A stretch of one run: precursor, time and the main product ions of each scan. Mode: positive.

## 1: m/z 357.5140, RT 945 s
105.0347 321
141.1216 64
147.9485 48
154.9022 66
156.9855 73
163.0761 999
168.0067 64
209.1192 56
211.9533 56
219.1327 63
259.9970 68
265.2111 62
299.8611 54
300.9854 54
315.8318 71
322.9282 49
333.8528 63
334.8565 49
338.0022 84
340.8593 49
341.3193 77
353.9559 53
355.2793 49

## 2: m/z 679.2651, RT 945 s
140.0683 42
287.1183 41
289.9156 49
320.9533 43
331.0359 51
337.1007 429
338.0974 85
365.0986 43
365.1351 999
366.1373 346
367.1279 48
398.8554 43
407.7438 46
458.3758 48
517.8882 50
555.7849 64
571.7512 48
577.3997 59
580.7828 53
622.0362 59
633.7208 43
671.2960 41

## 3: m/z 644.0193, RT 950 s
105.0297 56
134.9745 51
149.0548 93
206.9235 55
263.1328 38
275.0813 45
334.0224 41
337.1043 78
342.9861 52
350.9471 51
365.1435 61
367.8461 37
373.9264 38
384.9776 43
436.3394 44
471.8288 38
477.9948 51
521.6976 43
537.9880 41
542.0020 50
544.8798 38
562.0559 41
602.0178 258
603.0318 64
619.9609 59
629.6798 38
640.1495 39
644.0113 999

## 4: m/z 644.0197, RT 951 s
149.0573 187
154.9829 63
157.0626 58
192.9839 45
274.9971 45
309.1213 51
315.1348 45
331.0037 55
365.1325 57
366.1328 46
373.9550 52
389.0833 65
394.9849 50
405.0228 58
434.0009 48
446.8824 45
483.1351 48
493.6939 45
498.0154 51
542.6943 43
560.7449 61
585.9874 57
587.7305 47
601.9622 45
602.0237 283
618.9592 45
622.0328 102
644.0129 999

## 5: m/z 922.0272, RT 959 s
301.1499 354
320.1707 364
324.8725 531
525.8169 541
544.3672 421
593.7068 395
622.0298 999
644.0239 510
732.7260 520
785.9595 416
807.7758 406
831.5027 369
858.8120 354

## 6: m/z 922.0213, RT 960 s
185.0332 63
302.2410 47
337.1113 48
389.0607 43
505.8391 52
565.3542 45
594.4870 65
622.0314 158
644.0127 52
694.8774 45
705.8015 59
708.9915 48
712.0011 44
722.8255 45
739.9619 43
746.6489 44
786.7689 45
798.7216 46
823.7271 54
877.5450 50
922.0088 999

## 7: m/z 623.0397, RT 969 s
269.9373 40
274.9314 37
287.9491 47
289.9417 78
329.9565 45
331.9533 97
333.9485 39
351.9590 95
352.9426 36
353.9533 45
373.9624 35
393.9701 225
395.9695 44
413.9779 160
415.9726 124
455.9881 203
457.9845 74
475.9934 263
477.9895 409
478.9957 50
540.0062 937
541.0084 107
558.0178 312
623.0319 999

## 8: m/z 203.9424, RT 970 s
97.0093 65
101.9942 55
116.9771 65
132.9032 129
133.0154 45
149.9064 72
151.9124 58
162.0632 56
166.9453 69
167.9150 182
168.9205 129
168.9506 46
169.0153 74
169.9192 56
177.9163 93
184.9659 121
185.9069 74
185.9317 110
185.9617 63
186.9339 125
187.9339 76
203.9386 999

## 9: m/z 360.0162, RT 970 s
105.0327 310
105.0918 27
149.0608 40
150.0584 38
163.0762 999
164.0797 156
165.0786 58
179.0155 26
193.0111 28
239.0576 24
253.9018 24
280.9839 23
283.7336 29
284.1125 23
299.0847 25
306.9936 31
308.9836 25
314.3728 32
320.8570 29
332.8420 41
339.8378 35
339.9385 24
339.9855 33
340.1109 22
341.0138 27
342.2509 30
352.3143 30
357.8676 25

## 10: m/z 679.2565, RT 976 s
125.9926 73
181.0816 49
283.0292 69
334.1041 67
337.1013 457
338.1091 209
353.8597 51
359.8143 57
364.8858 79
365.1352 999
366.1347 85
393.9904 55
439.0610 72
440.9781 48
459.3634 51
472.7513 69
540.0137 104
581.7512 55
588.8831 46
591.6839 46
622.0363 220
628.8441 46
640.3590 57

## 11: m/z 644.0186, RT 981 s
149.0543 71
194.9427 53
274.9352 54
315.1198 66
337.0985 53
338.0038 71
356.7393 55
358.8696 69
379.7987 54
430.8667 57
450.8450 55
454.6828 66
454.8962 83
465.8830 78
508.7335 62
522.0021 86
547.7550 60
583.0087 137
602.0240 254
637.9817 59
644.0153 999

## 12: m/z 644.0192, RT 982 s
105.0375 112
149.0601 230
182.0648 53
248.9809 60
285.0665 55
337.0995 50
350.9825 49
370.9193 75
374.7701 55
393.0279 52
393.9677 49
417.0809 74
470.9706 55
540.0051 57
562.0024 64
602.0203 214
603.0317 107
619.9732 70
644.0147 999

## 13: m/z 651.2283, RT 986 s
99.0236 23
149.0584 29
173.2136 29
337.1038 999
338.1100 199
339.1116 28
341.8369 22
407.0494 22
442.4197 26
478.9888 27
496.3004 36
518.0308 24
540.0202 22
544.7659 24
561.1108 20
561.7122 26
622.0322 175

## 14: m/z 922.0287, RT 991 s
247.9333 885
337.1029 751
512.7402 432
517.7629 524
522.9323 432
553.8008 421
622.0348 999
622.9598 578
768.7706 443
770.7614 475
784.8799 383
801.0148 400
840.4844 405

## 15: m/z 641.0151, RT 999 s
105.0243 213
149.0660 227
245.8999 217
268.9318 229
285.0641 196
309.9881 201
326.9180 217
361.0836 160
386.0413 222
413.8932 234
478.7070 244
520.0023 392
536.7585 246
551.8991 163
561.9966 170
563.0823 196
581.9700 184
582.0208 409
602.0205 999
607.7995 191
617.9620 208

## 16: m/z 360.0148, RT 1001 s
105.0338 632
106.0405 38
135.0428 47
149.0580 46
163.0750 999
164.0495 33
164.0790 123
165.0768 34
249.9548 29
253.0000 29
255.2117 27
267.8360 42
280.8625 32
280.9792 42
282.8411 47
309.1997 34
309.3690 41
311.9402 31
319.0043 38
326.8263 36
332.8991 32
334.8870 30
336.0184 30

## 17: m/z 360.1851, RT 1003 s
105.0338 687
106.0375 185
123.0457 57
149.0682 52
163.0759 999
164.0780 48
210.0233 35
212.1339 33
224.0753 58
286.9437 41
287.8469 41
310.8528 36
329.2314 33
332.7779 50
350.8477 39

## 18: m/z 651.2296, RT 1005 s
132.9840 45
149.0722 47
150.0633 60
238.0688 80
303.9283 49
319.3058 48
337.1039 999
337.2088 44
338.1070 370
339.1116 101
415.9641 48
449.8229 50
463.7411 50
493.6561 46
507.7957 53
515.1356 60
519.4075 46
540.7548 49
560.1181 45
569.5883 48
590.0316 49
622.0318 239

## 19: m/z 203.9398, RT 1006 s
123.0803 72
132.9068 88
136.9527 63
153.9573 76
154.9637 74
166.9386 163
167.9156 190
168.9210 91
169.9063 60
175.0054 52
177.9122 70
178.9171 67
182.9863 74
184.9595 182
185.9288 192
186.9335 127
187.9254 70
203.9377 999

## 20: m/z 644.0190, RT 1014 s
149.0569 104
169.0173 70
238.1190 40
273.2866 42
318.0021 54
337.1069 106
384.8954 59
413.8583 53
428.8606 52
445.1183 47
459.8112 45
488.7550 49
525.2245 47
542.0179 55
551.8080 44
602.0256 82
644.0134 999

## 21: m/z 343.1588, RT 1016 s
105.0339 999
106.0415 152
151.0347 74
163.0751 247
164.0767 53
201.0741 98
250.9487 61
277.9192 69

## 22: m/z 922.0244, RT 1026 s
175.0263 311
248.8573 396
302.1483 373
434.9055 330
566.9850 346
622.0209 999
644.0006 288
660.8092 334
722.6625 265
789.9765 357
828.8726 284

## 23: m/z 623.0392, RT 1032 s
125.9914 42
269.9370 43
287.9464 37
289.9427 79
290.9279 41
309.9508 40
329.9578 42
331.9544 124
333.9476 41
351.9589 112
353.9565 50
373.9642 46
393.9706 236
395.9691 42
413.9771 130
415.9708 132
416.9565 37
455.9866 208
457.9829 68
475.9931 230
477.9901 370
478.9908 57
540.0062 984
541.0074 94
558.0172 325
559.0187 37
623.0320 999

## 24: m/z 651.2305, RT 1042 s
149.0591 61
337.0255 37
337.1050 999
338.1100 144
474.6963 47
485.0883 36
570.7888 49
601.9608 41
622.0217 354
631.4984 41
640.9952 68

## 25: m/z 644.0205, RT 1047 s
149.0573 999
391.0938 255
458.8076 202
459.2156 210
473.9995 202
520.2594 231
527.8574 228
587.6784 210
602.0184 296
604.6898 210

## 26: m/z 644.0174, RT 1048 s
149.0597 109
327.1722 66
327.9322 61
337.1074 130
415.0447 53
466.7973 77
536.7557 64
540.9829 61
558.0111 69
582.0466 73
602.0398 122
603.0206 54
605.7180 60
619.9567 58
644.0195 999

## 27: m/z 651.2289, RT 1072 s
284.0331 45
306.1457 44
337.1048 999
338.0687 46
338.1125 269
361.9476 42
486.7029 87
622.0390 76
623.0310 130

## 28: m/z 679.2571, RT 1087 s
149.0664 55
209.1128 37
244.1073 35
257.8578 41
336.9429 35
337.1043 390
338.1092 48
338.2494 39
365.1349 999
366.1387 303
366.9901 39
367.1457 88
379.0980 36
399.9998 48
402.9759 37
442.9690 44
445.1735 45
449.9282 38
455.0550 35
466.2272 39
508.8274 38
510.7342 46
511.9901 38
537.9951 52
604.2426 41
617.8018 45
622.0272 37
636.4683 48

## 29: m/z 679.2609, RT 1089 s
213.1073 32
225.1140 39
226.9914 31
229.0503 36
236.0867 33
255.9288 31
293.0527 31
295.1524 29
313.9426 34
331.8207 31
332.8589 35
337.1050 564
338.1073 121
339.0993 57
340.8642 37
342.8919 36
364.9782 29
365.1355 999
366.1388 162
395.9018 29
413.2723 29
413.8459 29
413.9758 30
490.0669 29
513.0946 33
514.2621 30
528.6137 40
622.0364 78

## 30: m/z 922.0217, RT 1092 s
217.1283 62
267.1252 66
311.9830 63
323.1440 55
336.9722 53
344.0530 66
365.1357 107
413.2390 76
417.7636 54
488.1975 96
514.0167 74
548.0828 53
555.8339 52
609.0453 55
613.0334 54
618.9169 55
627.9833 59
630.4543 58
643.2384 57
644.0126 73
650.4006 61
677.9975 56
708.7411 53
757.1283 64
817.3471 54
860.1633 80
870.8715 58
922.0080 999

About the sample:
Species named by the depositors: Colostethus panamansis
Acquired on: maXis
Study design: Bacterial isolates cultured from the skin of Panamanian rocket frogs were extracted and profiled by LC-MS/MS to map metabolites onto a 3D frog model. Isolates come from dorsal and ventral body regions of four frogs. Controls include an R2A medium blank and pure compounds.
Sample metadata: medium: R2A broth; extract: ethyl acetate; setting: ventral skin
Data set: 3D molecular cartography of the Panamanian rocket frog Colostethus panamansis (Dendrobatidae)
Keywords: Colostethus panamansis, 3D molecular cartography, skin-associated bacteria
